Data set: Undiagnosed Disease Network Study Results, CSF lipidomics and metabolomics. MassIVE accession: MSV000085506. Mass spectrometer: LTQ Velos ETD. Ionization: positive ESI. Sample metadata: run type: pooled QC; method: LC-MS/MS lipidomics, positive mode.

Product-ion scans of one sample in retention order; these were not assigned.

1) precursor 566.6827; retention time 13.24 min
401.368 [55]
397.083 [50]
311.297 [100]
232.947 [46]
231.038 [50]
228.988 [52]
228.203 [45]
144.980 [55]

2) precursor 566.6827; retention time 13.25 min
557.947 [3]
549.375 [24]
548.466 [14]
536.390 [4]
532.701 [3]
531.236 [7]
530.169 [4]
523.470 [3]
511.125 [4]
510.138 [17]
509.206 [4]
508.493 [100]
507.273 [13]
506.363 [12]
505.374 [2]
498.084 [2]
492.921 [2]
482.033 [8]
481.132 [17]
448.902 [2]
387.476 [54]
355.360 [2]
347.291 [5]
336.235 [2]

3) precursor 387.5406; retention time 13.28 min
371.179 [6]
370.321 [12]
369.216 [24]
351.282 [5]
344.981 [5]
332.132 [3]
331.102 [100]
329.735 [4]
328.951 [8]
328.056 [5]
327.192 [10]
302.932 [8]
302.309 [46]
296.756 [3]
286.946 [5]
277.225 [5]
267.248 [2]
255.066 [7]
250.165 [5]
239.236 [4]
231.155 [3]
205.039 [2]
197.131 [4]
191.154 [3]
181.108 [3]
175.050 [2]
159.097 [3]
135.080 [3]

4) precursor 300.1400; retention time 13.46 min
283.794 [8]
283.088 [100]
282.061 [50]
277.079 [5]
263.993 [6]
258.095 [8]
255.245 [11]
254.234 [5]
245.096 [5]
243.063 [7]
241.969 [16]
241.224 [13]
240.130 [30]
226.232 [5]
206.917 [8]
205.184 [3]
190.087 [7]
189.143 [4]
182.137 [10]
170.106 [10]
169.152 [6]
168.080 [6]
143.141 [6]
137.101 [6]
111.012 [6]
108.024 [5]
106.112 [5]
80.993 [3]

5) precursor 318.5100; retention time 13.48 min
301.165 [23]
300.215 [11]
295.235 [3]
286.299 [4]
283.279 [2]
277.258 [2]
275.134 [2]
274.101 [2]
263.028 [100]
260.935 [5]
260.083 [3]
259.121 [4]
258.125 [7]
236.281 [3]
232.873 [4]
221.073 [5]
209.195 [3]
199.207 [3]
191.220 [2]
180.214 [2]
160.129 [3]
157.056 [2]

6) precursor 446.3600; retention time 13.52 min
414.354 [55]
386.315 [18]
180.133 [100]
120.072 [16]

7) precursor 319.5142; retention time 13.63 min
301.300 [9]
290.866 [3]
287.315 [5]
264.153 [8]
263.097 [100]
261.230 [3]
259.954 [3]
259.102 [3]
191.228 [3]
151.127 [5]

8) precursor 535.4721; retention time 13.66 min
479.383 [5]
461.539 [16]
265.163 [16]
253.218 [74]
235.221 [11]
209.175 [100]
191.182 [25]
179.125 [3]
165.165 [4]
153.194 [4]
151.140 [7]
149.121 [8]
139.150 [5]
137.108 [9]
135.100 [21]
123.075 [14]
121.089 [17]

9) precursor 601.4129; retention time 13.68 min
582.398 [52]
489.258 [100]
462.458 [33]
383.183 [36]
370.179 [50]
282.201 [27]
194.979 [25]
178.156 [34]
152.007 [51]
133.085 [72]
96.051 [24]

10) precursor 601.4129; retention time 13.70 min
592.959 [3]
584.396 [4]
545.255 [100]
543.266 [2]

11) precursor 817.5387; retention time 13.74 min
799.486 [3]
575.414 [5]
557.395 [31]
547.176 [2]
535.427 [31]
282.936 [100]
264.985 [3]

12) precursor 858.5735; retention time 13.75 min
840.695 [82]
835.472 [26]
828.546 [23]
822.405 [100]
820.138 [62]
810.470 [17]
802.372 [48]
801.027 [44]
799.520 [28]
798.245 [46]
784.502 [22]
781.659 [38]
776.186 [29]
773.922 [20]
772.968 [54]
741.286 [19]
698.649 [18]
696.301 [27]
621.210 [16]
616.444 [33]
605.246 [18]
598.424 [95]
597.437 [19]
576.715 [26]
575.361 [16]
530.200 [17]
521.629 [17]
304.919 [34]

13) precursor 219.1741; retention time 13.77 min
203.811 [3]
203.172 [100]
202.041 [6]
201.137 [24]
191.148 [4]
178.021 [14]
175.091 [5]
172.165 [3]
163.178 [19]
162.123 [4]
161.178 [3]
159.059 [29]
123.055 [3]
57.988 [10]

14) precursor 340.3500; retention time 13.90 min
323.337 [79]
322.365 [100]
305.286 [39]
304.312 [53]
284.282 [3]
283.268 [4]
269.280 [5]
256.253 [2]
255.280 [5]
241.297 [4]
227.219 [5]
226.210 [2]
212.266 [3]
199.179 [3]
185.162 [2]
178.190 [2]
164.155 [3]
163.173 [3]
150.127 [3]
149.131 [3]
143.163 [2]
142.140 [2]
136.123 [2]
126.100 [3]
125.073 [2]
114.096 [3]
111.081 [3]
97.136 [3]

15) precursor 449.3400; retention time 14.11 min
416.765 [39]
395.312 [43]
364.258 [35]
286.315 [33]
280.106 [31]
226.856 [34]
181.162 [33]
149.023 [61]
128.953 [69]
123.117 [80]
109.101 [100]
95.085 [72]
91.901 [33]

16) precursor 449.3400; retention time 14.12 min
449.340 [94]
433.204 [8]
432.345 [14]
431.345 [100]
417.326 [14]
413.429 [16]
407.280 [8]
405.198 [12]
393.248 [28]
391.950 [8]
391.110 [15]
390.481 [10]
389.375 [31]
388.479 [9]
364.958 [16]
363.810 [16]
323.120 [9]
309.241 [26]
308.321 [11]
291.294 [45]
290.144 [18]
289.261 [20]
267.322 [12]
193.026 [11]
142.139 [24]
141.083 [29]
123.035 [13]
84.985 [10]

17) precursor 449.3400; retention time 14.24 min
431.064 [39]
411.363 [38]
355.750 [40]
307.224 [38]
282.250 [43]
236.871 [42]
208.966 [41]
208.911 [38]
182.129 [39]
174.808 [39]
165.164 [59]
161.893 [45]
158.894 [46]
151.148 [54]
150.025 [42]
149.024 [99]
128.954 [57]
123.117 [94]
119.923 [37]
109.101 [100]
97.101 [50]
95.085 [56]

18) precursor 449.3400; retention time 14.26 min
433.148 [7]
432.158 [21]
431.338 [100]
421.303 [6]
417.256 [13]
414.280 [10]
413.266 [10]
408.277 [8]
404.898 [6]
393.169 [19]
391.106 [16]
389.131 [49]
365.008 [11]
363.851 [25]
351.721 [6]
320.762 [8]
309.191 [10]
308.251 [15]
307.193 [12]
298.147 [6]
291.206 [30]
290.211 [25]
289.289 [16]
151.139 [7]
123.119 [8]
109.150 [7]
99.132 [9]
86.116 [6]

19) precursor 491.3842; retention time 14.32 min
475.149 [10]
435.191 [9]
435.124 [35]
379.121 [14]
372.167 [26]
371.163 [100]
357.147 [39]
331.758 [8]
324.893 [7]
303.188 [9]
282.976 [7]
270.243 [36]
254.177 [8]
193.229 [7]
183.160 [7]
174.149 [42]
164.921 [48]
156.138 [24]
133.910 [6]
128.953 [14]
126.038 [8]
90.017 [7]

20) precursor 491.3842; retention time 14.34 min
482.914 [61]
474.496 [45]
473.357 [100]
455.285 [30]
454.226 [6]
452.981 [6]
452.142 [7]
449.172 [8]
448.128 [10]
446.891 [9]
436.155 [16]
435.132 [40]
434.234 [14]
433.106 [48]
432.173 [12]
431.292 [26]
429.198 [9]
417.205 [8]
406.945 [17]
405.873 [18]
389.435 [6]
372.959 [6]
372.298 [9]
371.190 [20]
357.166 [12]
270.236 [25]
263.244 [7]
257.117 [7]

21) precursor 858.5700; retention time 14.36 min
849.516 [4]
841.689 [6]
840.654 [11]
839.757 [2]
832.746 [5]
828.942 [2]
823.146 [2]
822.442 [31]
814.205 [2]
802.581 [4]
801.145 [4]
800.151 [18]
798.319 [7]
781.705 [6]
776.118 [2]
774.103 [15]
773.186 [16]
742.448 [2]
740.613 [2]
737.501 [3]
721.879 [4]
640.321 [100]
639.424 [7]
622.293 [2]
604.327 [23]
439.320 [3]
422.065 [22]
219.190 [3]

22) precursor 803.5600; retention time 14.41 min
690.906 [7]
687.538 [6]
653.416 [7]
579.207 [7]
573.281 [6]
463.733 [6]
382.143 [7]
330.262 [7]
316.061 [8]
294.291 [6]
277.091 [6]
272.892 [7]
253.947 [6]
244.196 [8]
236.732 [7]
221.182 [21]
220.178 [71]
219.174 [100]
199.772 [8]
120.032 [6]
113.005 [7]

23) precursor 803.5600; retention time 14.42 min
786.471 [70]
785.626 [26]
784.545 [4]
783.740 [2]
730.399 [12]
729.546 [5]
674.412 [2]
561.434 [3]
505.190 [2]
221.137 [19]
220.141 [75]
219.145 [100]
204.103 [4]
203.176 [6]

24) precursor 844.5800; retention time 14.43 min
826.762 [29]
824.421 [16]
808.530 [26]
806.786 [13]
801.760 [10]
789.198 [12]
788.534 [100]
787.493 [34]
781.148 [15]
775.526 [31]
760.128 [20]
759.401 [7]
744.789 [15]
732.431 [18]
730.678 [13]
721.595 [15]
706.988 [10]
686.577 [17]
655.251 [18]
643.066 [15]
626.355 [98]
625.647 [28]
582.089 [15]
567.190 [14]
537.500 [16]
530.655 [14]
469.409 [21]
408.020 [22]

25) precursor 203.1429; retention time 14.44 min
188.140 [18]
187.089 [4]
185.126 [83]
175.203 [77]
170.169 [13]
163.094 [3]
162.075 [11]
161.147 [100]
159.191 [18]
147.133 [12]
143.102 [32]
133.007 [25]
129.074 [3]
123.094 [15]
119.073 [13]

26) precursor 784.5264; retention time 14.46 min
784.519 [100]
767.546 [49]
766.466 [12]
742.541 [17]
728.105 [12]
726.684 [13]
725.915 [8]
725.046 [12]
708.512 [10]
700.234 [19]
698.704 [13]
672.300 [12]
668.278 [20]
641.051 [8]
635.300 [10]
567.224 [18]
566.170 [30]
565.360 [16]
564.357 [14]
540.359 [11]
499.793 [8]
496.334 [11]
444.191 [11]
437.353 [24]
348.797 [7]
347.304 [12]
260.048 [21]
219.240 [9]

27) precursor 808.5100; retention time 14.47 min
808.515 [100]
590.348 [9]
589.345 [10]
588.342 [3]
372.180 [5]
371.177 [14]
370.174 [13]
242.160 [3]
241.157 [4]
221.181 [1]
220.178 [3]
219.175 [4]
153.011 [1]
152.007 [8]

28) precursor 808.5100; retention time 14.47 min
590.361 [72]
589.392 [100]
588.394 [31]
372.175 [12]
371.201 [40]
370.174 [40]
242.154 [5]
241.169 [8]

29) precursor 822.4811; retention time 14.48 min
766.461 [100]
604.322 [53]
548.273 [8]
518.282 [7]
386.202 [6]

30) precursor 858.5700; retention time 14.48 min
840.486 [56]
822.471 [63]
751.170 [5]
640.280 [47]
622.317 [58]
604.308 [64]
459.897 [5]
440.127 [26]
422.116 [91]
404.150 [24]
400.991 [5]
386.139 [29]
360.299 [5]
252.236 [4]
240.218 [5]
231.138 [5]
219.175 [100]
110.933 [4]
103.128 [5]

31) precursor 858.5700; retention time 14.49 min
841.555 [4]
840.542 [14]
822.537 [32]
773.304 [4]
640.221 [100]
622.388 [4]
604.232 [19]
422.163 [29]
386.088 [5]

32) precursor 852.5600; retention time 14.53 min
838.235 [14]
835.622 [35]
834.632 [25]
817.222 [24]
810.311 [19]
808.525 [67]
806.448 [37]
794.172 [44]
792.762 [21]
792.060 [23]
784.280 [23]
783.239 [25]
773.214 [20]
768.231 [29]
767.127 [46]
765.602 [19]
764.873 [17]
732.643 [23]
697.966 [22]
693.536 [26]
669.936 [14]
641.612 [16]
634.443 [100]
591.094 [34]
590.178 [27]
588.290 [14]
572.106 [16]
416.334 [18]

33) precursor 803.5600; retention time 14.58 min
786.427 [68]
785.441 [16]
784.426 [4]
730.415 [11]
729.580 [3]
728.679 [3]
674.239 [2]
617.207 [2]
562.212 [3]
561.208 [3]
221.150 [19]
220.173 [75]
219.137 [100]
204.161 [6]
203.109 [5]

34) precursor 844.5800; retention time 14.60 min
826.456 [21]
809.432 [16]
808.460 [9]
806.386 [25]
801.184 [8]
798.311 [42]
797.568 [8]
792.201 [12]
788.366 [27]
786.687 [65]
785.454 [12]
784.220 [41]
769.762 [14]
763.369 [9]
760.064 [43]
759.139 [47]
747.713 [13]
728.139 [23]
693.454 [11]
672.547 [20]
644.673 [17]
626.181 [100]
588.345 [6]
578.004 [7]
523.616 [8]
519.520 [12]
505.350 [8]
408.133 [14]

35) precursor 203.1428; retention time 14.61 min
188.016 [9]
185.141 [87]
180.014 [3]
161.114 [100]
157.001 [16]
147.181 [11]
144.072 [4]
143.185 [87]
142.098 [12]
133.049 [31]
119.161 [14]
55.080 [4]

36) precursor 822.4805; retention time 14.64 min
805.711 [3]
804.403 [3]
794.614 [27]
766.453 [69]
764.348 [2]
762.275 [3]
737.195 [5]
710.498 [3]
604.287 [100]
588.385 [7]
586.263 [4]
548.232 [4]
518.308 [5]
386.089 [14]
370.186 [6]
257.179 [4]

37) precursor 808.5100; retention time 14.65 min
808.516 [100]
590.348 [8]
589.346 [8]
588.341 [2]
372.180 [5]
371.177 [13]
370.174 [11]
243.162 [1]
242.160 [2]
241.157 [3]
220.178 [2]
219.175 [3]
153.011 [1]
152.007 [6]

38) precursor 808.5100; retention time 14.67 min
790.512 [2]
752.387 [24]
751.371 [3]
724.215 [2]
723.273 [4]
590.364 [100]
589.350 [84]
588.340 [21]
372.138 [20]
371.141 [49]
370.126 [39]
243.230 [3]
242.123 [8]
241.100 [8]

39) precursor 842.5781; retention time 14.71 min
825.595 [100]
823.171 [14]
806.461 [10]
801.345 [4]
795.052 [7]
786.592 [18]
785.110 [10]
784.209 [9]
782.281 [48]
758.063 [17]
757.029 [60]
746.106 [10]
741.431 [25]
730.575 [18]
727.191 [10]
726.269 [7]
708.580 [8]
679.189 [8]
666.880 [8]
665.094 [6]
640.403 [5]
632.158 [10]
623.330 [10]
614.506 [24]
524.077 [7]
486.271 [8]
433.371 [6]
184.062 [9]

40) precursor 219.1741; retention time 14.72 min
203.111 [100]
201.071 [37]
195.035 [4]
178.085 [6]
177.140 [11]
175.098 [14]
159.019 [18]
121.084 [5]

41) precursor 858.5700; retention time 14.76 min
841.641 [34]
840.656 [47]
839.889 [64]
822.407 [67]
820.685 [33]
817.069 [16]
814.963 [36]
802.251 [21]
800.300 [41]
799.432 [73]
798.392 [66]
782.686 [19]
781.426 [16]
776.768 [23]
774.014 [56]
773.116 [100]
771.396 [23]
762.960 [26]
756.837 [25]
715.221 [29]
649.162 [21]
640.122 [30]
604.348 [16]
580.148 [18]
527.841 [23]
464.439 [30]
455.724 [30]
417.747 [16]

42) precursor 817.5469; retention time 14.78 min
800.726 [3]
799.284 [3]
759.322 [2]
744.393 [58]
743.438 [14]
742.132 [2]
732.263 [3]
688.434 [18]
687.578 [4]
632.190 [10]
576.243 [6]
575.473 [2]
520.108 [3]
219.119 [100]
203.133 [5]
179.108 [5]

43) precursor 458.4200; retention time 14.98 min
458.417 [100]
440.406 [9]
325.932 [3]
325.309 [93]
174.150 [37]
156.138 [6]

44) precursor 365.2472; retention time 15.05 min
348.190 [26]
347.195 [100]
334.681 [8]
329.102 [6]
324.320 [9]
323.286 [30]
322.245 [6]
321.314 [6]
320.368 [44]
319.367 [7]
309.276 [26]
307.112 [32]
306.182 [13]
305.199 [25]
303.162 [7]
295.299 [7]
293.297 [8]
287.249 [7]
284.332 [66]
283.336 [7]
280.946 [23]
277.226 [6]
259.288 [22]
239.252 [25]
206.867 [7]
202.992 [14]
177.132 [9]
133.073 [18]

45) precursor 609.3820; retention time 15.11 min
495.269 [5]
470.326 [3]
439.209 [4]
419.234 [24]
400.987 [3]
385.172 [2]
383.139 [4]
376.370 [2]
370.429 [2]
364.175 [15]
363.172 [100]
357.148 [2]
356.335 [2]
355.070 [16]
327.056 [2]
311.295 [10]
308.118 [3]
307.110 [22]
285.011 [3]
281.051 [4]
238.884 [2]
221.083 [4]
135.081 [24]
133.086 [3]
107.049 [5]

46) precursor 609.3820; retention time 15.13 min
601.180 [4]
597.319 [4]
592.394 [33]
591.516 [26]
590.890 [12]
573.130 [7]
566.897 [7]
564.790 [4]
553.296 [35]
552.434 [6]
551.260 [21]
550.358 [7]
549.354 [12]
548.569 [7]
527.297 [4]
525.085 [5]
524.191 [14]
504.325 [4]
493.084 [4]
491.761 [4]
475.393 [95]
474.749 [11]
466.169 [4]
463.351 [6]
419.187 [100]
363.164 [11]
353.214 [5]
283.168 [5]

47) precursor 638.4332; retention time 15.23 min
582.246 [100]
581.242 [12]
543.170 [2]
526.184 [29]
525.181 [10]
482.101 [2]
470.120 [3]
463.869 [2]
459.401 [2]
394.088 [4]
393.085 [10]
378.078 [2]
337.023 [4]
327.055 [3]

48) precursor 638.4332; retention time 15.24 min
629.699 [10]
621.352 [2]
620.445 [3]
602.609 [4]
582.241 [100]
581.242 [18]
580.182 [10]
579.143 [2]
578.212 [6]
553.118 [10]
526.250 [4]
470.374 [3]
469.421 [3]

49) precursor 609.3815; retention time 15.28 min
592.349 [100]
591.663 [54]
573.250 [38]
571.090 [20]
564.662 [20]
555.425 [12]
553.329 [16]
552.279 [23]
551.271 [34]
550.050 [41]
549.185 [84]
526.926 [23]
524.950 [50]
523.731 [52]
521.195 [13]
493.833 [13]
490.974 [18]
483.337 [17]
475.272 [36]
470.470 [21]
469.396 [21]
441.224 [11]
419.191 [48]
409.345 [18]
387.412 [14]
381.260 [11]
353.217 [22]
283.106 [12]

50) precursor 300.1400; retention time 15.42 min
286.312 [3]
283.216 [100]
282.134 [22]
264.933 [2]
259.054 [16]
256.008 [3]
254.225 [6]
245.057 [4]
242.993 [4]
242.194 [3]
241.101 [12]
240.175 [16]
237.255 [5]
224.044 [2]
222.074 [3]
214.910 [5]
212.271 [4]
188.097 [5]
173.184 [3]
169.138 [3]
168.109 [6]
104.019 [2]

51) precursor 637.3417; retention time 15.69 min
581.189 [8]
431.723 [2]
431.121 [100]
417.139 [4]
385.196 [5]
375.081 [42]
367.198 [12]
353.190 [7]
337.176 [4]
319.026 [2]
311.145 [4]
297.085 [4]
281.102 [3]
